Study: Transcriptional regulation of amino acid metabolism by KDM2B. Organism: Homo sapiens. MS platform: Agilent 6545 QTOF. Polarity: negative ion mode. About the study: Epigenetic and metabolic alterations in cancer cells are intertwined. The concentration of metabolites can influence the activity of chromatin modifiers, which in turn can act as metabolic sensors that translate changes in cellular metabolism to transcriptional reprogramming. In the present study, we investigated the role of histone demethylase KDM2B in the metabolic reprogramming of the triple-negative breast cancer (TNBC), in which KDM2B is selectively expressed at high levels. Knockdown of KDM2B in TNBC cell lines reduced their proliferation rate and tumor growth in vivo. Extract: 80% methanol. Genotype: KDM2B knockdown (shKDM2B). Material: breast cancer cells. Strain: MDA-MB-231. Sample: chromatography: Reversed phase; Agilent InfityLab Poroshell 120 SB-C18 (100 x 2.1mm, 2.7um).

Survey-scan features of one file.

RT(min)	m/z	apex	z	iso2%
2.77	287.136	5.5e4	-	-
2.78	479.092	7.0e4	1	8
2.79	163.005	5.1e4	-	-
2.79	464.099	3.9e4	-	-
2.80	190.001	6.8e4	-	-
2.82	129.055	1.5e5	-	-
2.82	235.072	8.9e4	-	-
2.82	359.157	3.8e4	-	-
2.84	102.018	2.7e5	-	-
2.84	226.884	7.9e4	-	-
2.84	174.044	7.0e4	-	-
2.84	228.880	5.2e4	-	-
2.84	385.257	5.0e4	1	-
2.84	297.867	3.8e4	1	-
2.85	281.950	1.1e5	1	-
2.85	271.921	5.2e4	-	-
2.86	259.893	7.4e4	1	85
2.86	295.871	4.0e4	-	-
2.87	201.123	2.6e5	-	-
2.87	328.117	1.6e5	-	-
2.87	330.114	4.9e4	1	-
2.87	360.127	4.0e4	1	-
2.87	251.863	3.6e4	-	-
2.88	219.077	3.0e5	1	-
2.88	202.108	1.1e5	-	-
2.91	322.054	2.1e5	1	9
2.91	356.069	6.3e4	1	-
2.92	174.955	3.1e5	-	-
2.92	213.888	7.5e4	-	-
2.93	322.865	5.6e4	-	-
2.93	324.862	5.2e4	-	-
2.94	116.034	1.2e5	-	-
2.95	247.039	1.2e5	-	-
2.96	286.888	6.6e4	-	-
2.96	288.885	4.0e4	-	-
2.97	175.041	2.8e5	-	-
2.97	430.104	3.8e4	-	-
2.97	560.221	3.6e4	1	-
2.98	343.089	3.2e5	1	-
2.98	571.131	3.2e5	1	34
2.98	313.079	3.0e5	1	-
2.98	365.050	2.5e5	1	-
2.98	325.032	1.9e5	1	32
2.98	413.004	1.5e5	1	28
2.98	330.069	1.3e5	1	-
2.98	411.995	1.2e5	-	-
2.98	557.137	1.1e5	1	-
2.98	534.170	8.8e4	-	-
2.98	429.912	7.9e4	-	-
2.98	427.915	7.5e4	-	-
2.98	298.070	6.0e4	-	-
2.98	357.105	5.9e4	-	-
2.98	581.159	5.4e4	-	-
2.98	397.032	5.1e4	-	-
2.98	580.031	5.0e4	-	-
2.98	803.236	4.9e4	-	-
2.98	351.035	4.3e4	-	-
2.98	359.084	3.9e4	-	-
2.99	129.018	2.7e5	-	-
2.99	302.066	2.1e5	-	-
2.99	550.165	1.3e5	1	-
2.99	586.142	8.7e4	1	30
2.99	596.171	7.2e4	-	-
2.99	85.028	4.1e4	-	-
3.00	318.061	2.9e5	1	32
3.00	328.089	1.9e5	1	-
3.00	94.993	8.0e4	-	-
3.00	350.072	6.0e4	-	-
3.00	358.100	4.7e4	-	-
3.02	376.066	7.0e4	-	-
3.04	664.119	1.2e5	1	-
3.04	249.055	4.8e4	-	-
3.05	187.108	8.4e4	-	-
3.05	402.995	4.9e4	-	-
3.06	114.055	9.1e4	-	-
3.06	245.114	6.4e4	1	-
3.06	318.895	4.2e4	-	-
3.07	160.060	7.0e4	-	-
3.07	316.899	6.0e4	-	-
3.07	354.872	5.1e4	1	36
3.07	352.875	4.8e4	-	-
3.10	294.110	5.4e4	-	-
3.12	360.087	2.4e5	1	5
3.12	123.945	5.0e4	-	-
3.13	237.101	7.9e4	-	-
3.13	182.045	5.4e4	-	-
3.13	269.112	3.7e4	-	-
3.14	207.836	2.7e5	-	-
3.14	222.044	6.3e4	-	-
3.14	196.811	4.3e4	-	-
3.14	479.092	4.1e4	1	-
3.15	251.104	1.1e5	-	-
3.15	225.897	1.1e5	-	-
3.15	209.833	9.1e4	-	-
3.16	205.839	2.8e5	-	-
3.16	316.531	3.9e4	2	-
3.19	218.049	5.8e4	-	-
3.20	203.936	6.8e4	-	-
3.20	332.147	4.1e4	1	-
3.21	217.865	7.1e4	-	-
3.21	174.008	6.5e4	-	-
3.21	127.039	3.8e4	-	-
3.22	579.028	2.2e5	-	-
3.22	326.136	5.1e4	-	-
3.23	467.091	8.0e4	1	6
3.24	142.050	2.1e5	-	-
3.25	219.931	4.6e4	-	-
3.26	308.126	3.0e5	1	-
3.26	328.046	1.4e5	1	-
3.26	130.050	1.0e5	-	-
3.26	202.071	9.0e4	-	-
3.27	200.056	8.6e4	-	-
3.27	497.103	1.3e5	1	7
3.27	452.167	3.9e4	1	-
3.27	306.076	3.8e4	1	-
3.27	227.894	3.6e4	-	-
3.28	476.559	5.5e4	2	-
3.28	220.855	5.0e4	-	-
3.28	477.166	4.9e4	1	-
3.32	406.174	1.1e5	1	-
3.32	113.987	5.1e4	-	-
3.34	216.087	2.1e5	1	-
3.34	281.115	3.9e4	1	-
3.35	251.104	2.0e5	-	-
3.37	291.876	3.9e4	-	-
3.38	180.066	6.7e4	-	-
3.38	267.856	5.9e4	-	-
3.38	593.134	5.0e4	1	-
3.38	373.173	3.6e4	1	-
3.39	202.108	8.5e4	-	-
3.39	126.880	3.9e4	-	-
3.41	215.868	1.1e5	-	-
3.41	222.040	1.1e5	-	-
3.42	295.094	2.4e5	1	-
3.42	231.044	9.6e4	1	-
3.43	215.139	1.3e5	-	-
3.43	194.924	3.7e4	-	-
3.44	316.151	7.7e4	1	-
3.44	220.028	6.6e4	-	-
3.45	309.109	2.4e5	1	2
3.45	265.859	5.4e4	-	-
3.45	477.166	4.1e4	1	-
3.45	159.859	3.9e4	-	-
3.46	157.862	5.4e4	-	-
3.46	198.807	5.3e4	-	-
3.46	183.027	5.1e4	-	-
3.50	283.076	7.6e4	-	-
3.51	479.092	7.7e4	1	9
3.52	349.027	7.7e4	1	-
3.53	221.851	1.9e5	-	-
3.53	365.136	6.3e4	-	-
3.53	271.048	6.0e4	-	-
3.53	233.096	4.3e4	-	-
3.55	292.131	3.0e5	1	-
3.55	625.160	9.6e4	1	10
3.56	170.870	6.0e4	-	-
3.57	571.131	1.6e5	1	-
3.57	182.896	6.2e4	-	-
3.59	207.931	2.3e5	-	-
3.59	228.885	5.5e4	-	-
3.59	125.872	4.8e4	-	-
3.59	392.114	4.3e4	1	-
3.61	265.119	1.5e5	1	-
3.61	179.841	7.4e4	-	-
3.61	423.153	6.0e4	1	-
3.61	187.872	3.9e4	-	-
3.61	399.200	4.2e4	1	-
3.61	462.067	4.0e4	1	-
3.62	283.068	1.1e5	1	-
3.64	306.059	3.3e5	1	9
3.64	342.035	6.5e4	1	34
3.64	330.131	5.3e4	1	-
3.64	185.874	5.2e4	-	-
3.64	196.034	3.6e4	-	-
3.65	279.098	3.1e5	1	-
3.65	497.103	5.3e4	1	10
3.67	258.146	1.4e5	1	-
3.67	360.142	1.2e5	1	-
3.67	197.056	3.9e4	-	-
3.68	231.044	1.1e5	1	-
3.68	185.056	6.8e4	-	-
3.69	277.086	7.5e4	1	-
3.69	438.152	4.2e4	1	-
3.70	417.109	7.8e4	1	-
3.70	287.034	6.5e4	-	-
3.70	114.055	5.5e4	-	-
3.70	316.898	4.1e4	-	-
3.70	352.875	3.7e4	-	-
3.71	190.017	2.8e5	-	-
3.71	180.899	1.9e5	-	-
3.72	198.936	1.4e5	-	-
3.72	229.882	1.1e5	-	-
3.73	223.848	1.8e5	-	-
3.73	202.108	8.4e4	-	-
3.73	230.883	4.1e4	-	-
3.74	192.928	8.6e4	-	-
3.74	146.937	3.5e5	-	-
3.74	283.069	6.3e4	-	-
3.76	136.908	8.4e4	-	-
3.76	177.844	7.9e4	-	-
3.76	222.852	5.1e4	-	-
3.77	233.096	2.2e5	-	-
3.77	376.118	1.1e5	1	-
3.77	358.126	8.1e4	1	-
3.79	481.108	7.4e4	1	-
3.79	387.225	5.1e4	1	-
3.80	245.114	2.5e5	1	-
3.82	378.098	2.1e5	1	4
3.82	299.973	1.4e5	1	-
3.82	289.058	1.1e5	-	-
3.82	174.008	6.5e4	-	-
3.82	160.029	4.7e4	-	-
3.83	474.073	1.6e5	1	-
3.83	289.945	7.4e4	-	-
3.83	374.157	6.6e4	1	-
3.83	235.022	5.1e4	-	-
3.83	351.005	4.5e4	1	-
3.83	187.060	4.3e4	-	-
3.83	583.117	4.2e4	1	33
3.83	433.071	4.1e4	-	-
3.83	248.033	3.8e4	-	-
3.83	330.947	3.7e4	1	80
3.83	437.084	3.7e4	1	-
3.84	217.034	2.3e5	-	-
3.84	161.025	1.9e5	-	-
3.84	262.038	1.7e5	-	-
3.84	180.066	1.7e5	1	-
3.84	294.030	1.6e5	1	-
3.84	214.071	1.6e5	-	-
3.84	210.076	1.3e5	1	-
3.84	329.151	1.3e5	1	-
3.84	419.047	1.2e5	1	51
3.84	593.148	1.1e5	1	-
3.84	261.042	1.1e5	-	-
3.84	222.030	7.7e4	-	-
3.84	712.220	7.3e4	1	13
3.84	200.048	7.0e4	-	-
3.84	202.037	6.9e4	-	-
3.84	188.021	6.6e4	-	-
3.84	548.148	6.5e4	1	51
3.84	196.061	6.2e4	-	-
3.84	234.025	5.9e4	-	-
3.84	351.133	5.6e4	1	-
3.84	216.038	5.6e4	-	-
3.84	413.104	5.5e4	1	-
3.84	212.092	5.5e4	-	-
3.84	291.941	5.2e4	-	-
3.84	428.068	4.9e4	-	-
3.84	241.010	4.6e4	-	-
3.84	278.082	4.3e4	-	-
3.84	340.976	3.9e4	1	47
3.85	144.034	1.3e5	-	-
3.85	263.034	1.1e5	1	17
3.85	203.034	1.1e5	-	-
3.85	723.978	9.0e4	1	7
3.85	318.010	6.1e4	-	-
3.85	166.013	4.0e4	-	-
3.85	100.007	1.3e5	-	-
3.85	146.025	1.1e5	-	-
3.85	291.102	1.0e5	-	-
3.85	99.007	7.0e4	-	-
3.85	302.136	6.9e4	1	-
3.85	135.009	5.4e4	-	-
3.85	301.970	4.4e4	-	-
3.85	149.006	3.8e4	-	-
3.86	244.130	8.9e4	-	-
3.86	209.028	6.6e4	-	-
3.86	311.006	5.4e4	-	-
3.87	355.000	1.1e5	-	-
3.87	308.995	9.9e4	-	-
3.87	312.002	6.9e4	1	43
3.87	324.914	6.3e4	-	-
3.87	326.910	5.3e4	-	-
3.87	366.131	3.7e4	-	-
3.88	193.016	7.6e4	-	-
3.90	489.129	1.8e5	1	-
3.92	235.072	3.1e5	1	-
3.92	201.123	4.3e4	-	-
3.93	330.168	3.8e4	1	-
3.94	258.146	4.9e4	-	-
3.96	215.868	8.6e4	-	-
3.98	207.931	2.2e5	-	-
3.98	223.848	1.7e5	-	-
3.98	209.833	5.7e4	-	-
4.00	247.112	2.1e5	-	-
4.00	213.888	4.7e4	-	-
4.01	205.839	1.8e5	-	-
4.01	225.897	9.5e4	-	-
4.01	157.862	4.3e4	-	-
4.03	219.077	6.8e4	-	-
4.03	576.910	4.7e4	-	-
4.04	117.018	1.2e5	-	-
4.04	267.856	5.4e4	-	-
4.04	331.177	4.7e4	-	-
4.05	463.195	4.6e4	1	-
4.06	241.082	1.7e5	1	-
4.06	277.060	1.4e5	-	-
4.06	217.865	5.4e4	-	-
4.06	279.057	4.0e4	-	-
4.07	253.096	5.9e4	-	-
4.07	125.872	4.4e4	-	-
4.08	470.226	3.9e4	1	-
4.08	281.089	3.7e4	-	-
4.09	330.168	8.3e4	1	-
4.09	179.034	6.2e4	1	-
4.10	280.107	1.0e5	-	-
4.11	293.115	2.6e5	1	-
4.11	231.135	5.0e4	-	-
4.11	306.076	3.8e4	-	-
4.12	432.108	3.3e5	1	4
4.13	216.981	1.6e5	-	-
4.13	541.161	8.3e4	1	-
4.13	374.158	8.3e4	1	-
4.13	187.060	5.2e4	-	-
4.15	173.045	3.2e5	-	-
4.15	143.070	1.8e5	-	-
4.15	236.093	7.4e4	-	-
4.16	259.130	1.3e5	-	-
4.16	362.101	9.0e4	1	-
4.17	213.871	4.8e4	-	-
4.18	276.145	1.7e5	1	-
4.18	230.012	1.1e5	-	-
4.18	188.092	5.7e4	-	-
4.18	266.116	3.8e4	-	-
4.20	437.168	1.9e5	1	4
4.20	441.163	6.5e4	1	-
4.21	309.109	9.4e4	1	-
4.21	231.044	8.0e4	-	-
4.21	185.056	4.2e4	-	-
4.22	180.033	1.1e5	-	-
4.22	294.085	5.9e4	-	-
4.25	346.162	5.4e4	1	-
4.25	265.859	5.1e4	-	-
4.25	220.855	4.6e4	-	-
4.25	245.114	2.9e5	1	-
4.25	225.088	1.4e5	1	-
4.26	447.210	5.4e4	1	-
4.28	604.905	8.3e4	-	-
4.28	312.095	6.3e4	1	-
4.29	489.129	4.2e4	1	-
4.31	249.063	1.3e5	1	-
4.31	158.081	6.3e4	-	-
4.32	237.101	2.0e5	1	33
4.32	355.097	5.5e4	1	-
4.32	301.050	3.8e4	-	-
4.32	269.112	7.2e4	-	-
4.32	346.047	3.6e4	-	-
4.34	702.369	4.8e4	1	7
4.37	192.928	9.6e4	-	-
4.38	481.108	1.8e5	1	8
4.38	221.093	1.2e5	1	-
4.39	352.065	8.7e4	1	9
4.41	258.146	1.7e5	-	-
4.41	236.059	1.2e5	-	-
4.41	259.048	5.1e4	-	-
4.41	316.151	3.9e4	-	-
4.42	267.112	6.3e4	1	-
4.42	252.054	3.9e4	-	-
4.43	432.108	8.8e4	1	-
4.44	176.024	1.5e5	-	-
4.44	318.109	5.4e4	1	-
4.45	228.885	6.4e4	-	-
4.45	234.026	3.8e4	-	-
4.46	230.882	4.7e4	-	-
4.47	180.899	1.9e5	-	-
4.47	221.851	1.8e5	1	-
4.47	229.882	1.2e5	-	-
4.47	177.844	8.4e4	-	-
4.47	185.874	5.4e4	-	-
4.47	213.871	4.9e4	-	-
4.48	179.841	7.8e4	-	-
4.48	188.932	5.7e4	-	-
4.48	158.013	5.3e4	-	-
4.49	491.183	5.1e4	1	-
4.51	176.024	1.5e5	-	-
4.51	447.209	7.0e4	-	-
4.51	295.106	5.6e4	-	-
4.51	198.807	4.3e4	-	-
4.53	116.034	1.4e5	-	-
4.53	348.061	9.8e4	-	-
4.53	209.003	5.1e4	-	-
4.54	332.097	3.7e5	1	-
4.54	146.081	3.6e5	-	-
4.54	281.099	3.5e5	1	-
4.54	342.968	3.3e5	-	-
4.54	316.080	3.1e5	-	-
4.54	382.938	2.3e5	1	11
4.54	478.241	2.3e5	1	-
4.54	318.029	2.2e5	1	-
4.54	276.062	1.9e5	1	28
4.54	302.105	1.8e5	1	11
4.54	317.020	1.6e5	-	-
4.54	459.195	1.5e5	1	-
4.54	404.941	1.3e5	1	99
4.54	445.199	9.7e4	-	-
4.54	307.999	9.1e4	-	-
4.54	193.815	8.1e4	-	-
4.54	364.034	8.0e4	-	-
4.54	243.103	7.7e4	-	-
4.54	271.015	7.3e4	-	-
